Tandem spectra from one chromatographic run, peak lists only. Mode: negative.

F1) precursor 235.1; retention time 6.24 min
(177.1 999)
(218.1 837)
(235.1 891)

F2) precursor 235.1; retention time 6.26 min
(177.1 886)
(218.1 435)
(235.1 999)
(235.1 330)

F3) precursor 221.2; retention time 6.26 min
(221.2 999)

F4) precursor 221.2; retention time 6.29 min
(161.1 244)
(221.2 999)

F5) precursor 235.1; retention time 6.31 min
(177.1 999)
(235.1 831)
(235.1 366)

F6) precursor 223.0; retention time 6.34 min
(223.0 999)

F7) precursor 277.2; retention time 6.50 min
(277.2 999)

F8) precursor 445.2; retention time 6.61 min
(297.2 928)
(367.2 999)

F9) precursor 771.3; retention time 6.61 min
(115.0 146)
(145.1 347)
(265.1 999)
(266.1 253)
(283.1 187)

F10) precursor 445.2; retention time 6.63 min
(126.9 999)
(187.0 711)

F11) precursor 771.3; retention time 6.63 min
(145.0 395)
(265.1 999)
(266.1 110)
(283.1 190)
(385.2 122)

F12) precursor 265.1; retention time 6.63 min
(265.1 999)

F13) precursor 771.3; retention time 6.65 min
(115.0 281)
(119.1 190)
(126.9 187)
(145.0 125)
(145.1 382)
(265.1 999)
(266.1 271)
(385.2 163)

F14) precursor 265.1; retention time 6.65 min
(159.0 406)
(265.2 999)

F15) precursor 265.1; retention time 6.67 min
(265.1 999)

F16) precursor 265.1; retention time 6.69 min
(265.1 999)

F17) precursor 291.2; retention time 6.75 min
(160.0 666)
(188.9 716)
(221.2 932)
(291.2 616)
(291.2 999)

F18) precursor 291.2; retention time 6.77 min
(188.9 235)
(192.0 258)
(221.2 241)
(291.2 999)

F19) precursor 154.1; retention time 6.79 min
(139.0 999)

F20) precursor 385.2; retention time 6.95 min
(126.9 83)
(205.2 118)
(355.2 173)
(355.2 267)
(385.2 999)

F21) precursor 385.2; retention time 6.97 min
(126.9 170)
(149.0 172)
(205.2 245)
(206.2 148)
(355.2 549)
(356.2 135)
(385.2 999)

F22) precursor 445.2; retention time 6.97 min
(351.9 999)
(355.2 840)

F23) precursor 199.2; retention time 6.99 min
(199.2 999)

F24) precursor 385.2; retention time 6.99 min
(109.0 118)
(205.2 160)
(355.2 251)
(361.4 97)
(385.2 999)

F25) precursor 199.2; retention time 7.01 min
(199.2 999)

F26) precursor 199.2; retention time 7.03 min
(180.2 255)
(199.2 999)

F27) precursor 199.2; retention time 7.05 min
(199.2 999)

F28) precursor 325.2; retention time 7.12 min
(325.2 999)

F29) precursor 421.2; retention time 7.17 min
(126.9 614)
(421.2 999)

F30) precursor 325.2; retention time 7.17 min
(183.0 249)
(325.2 999)

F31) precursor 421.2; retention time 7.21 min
(126.9 165)
(200.7 158)
(291.1 147)
(421.2 999)

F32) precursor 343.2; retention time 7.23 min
(343.2 999)

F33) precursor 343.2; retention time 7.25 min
(343.2 100)
(343.2 999)

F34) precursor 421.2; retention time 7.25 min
(126.9 528)
(325.2 357)
(421.2 999)

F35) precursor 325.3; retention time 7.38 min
(123.0 279)
(281.3 617)
(325.2 654)
(325.3 999)

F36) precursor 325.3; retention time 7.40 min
(281.3 463)
(325.2 457)
(325.3 999)

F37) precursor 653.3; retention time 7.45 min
(126.9 576)
(653.3 999)

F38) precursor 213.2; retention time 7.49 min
(213.2 999)

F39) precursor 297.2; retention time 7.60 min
(297.2 746)
(297.2 999)

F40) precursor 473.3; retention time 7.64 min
(126.9 564)
(473.3 999)

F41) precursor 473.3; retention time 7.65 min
(126.9 522)
(310.9 337)
(473.3 999)

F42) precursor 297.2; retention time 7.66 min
(103.5 383)
(126.9 221)
(221.1 377)
(297.2 999)

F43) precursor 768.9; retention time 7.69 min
(126.9 999)
(288.8 63)
(690.3 17)

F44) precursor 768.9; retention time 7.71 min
(126.9 999)
(288.8 77)
(290.8 10)
(290.8 17)

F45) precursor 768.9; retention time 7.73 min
(126.9 999)
(288.8 37)
(330.0 12)

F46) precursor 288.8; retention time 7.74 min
(126.9 999)

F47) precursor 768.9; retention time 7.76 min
(126.9 999)
(288.8 57)

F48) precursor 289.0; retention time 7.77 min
(126.9 999)
(163.0 95)
(289.0 177)

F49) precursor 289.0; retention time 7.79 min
(126.9 999)
(156.9 74)
(289.0 233)

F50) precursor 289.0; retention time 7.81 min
(126.9 999)
(289.0 170)

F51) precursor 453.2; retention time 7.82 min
(126.9 999)

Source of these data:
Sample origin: Asparagopsis taxiformis
Mass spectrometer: Bruker timsTOF
Run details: material: gametophyte thalli; time: Summer; sampling year: 2023; sample source: sample; month: 6; temp: 28
Title: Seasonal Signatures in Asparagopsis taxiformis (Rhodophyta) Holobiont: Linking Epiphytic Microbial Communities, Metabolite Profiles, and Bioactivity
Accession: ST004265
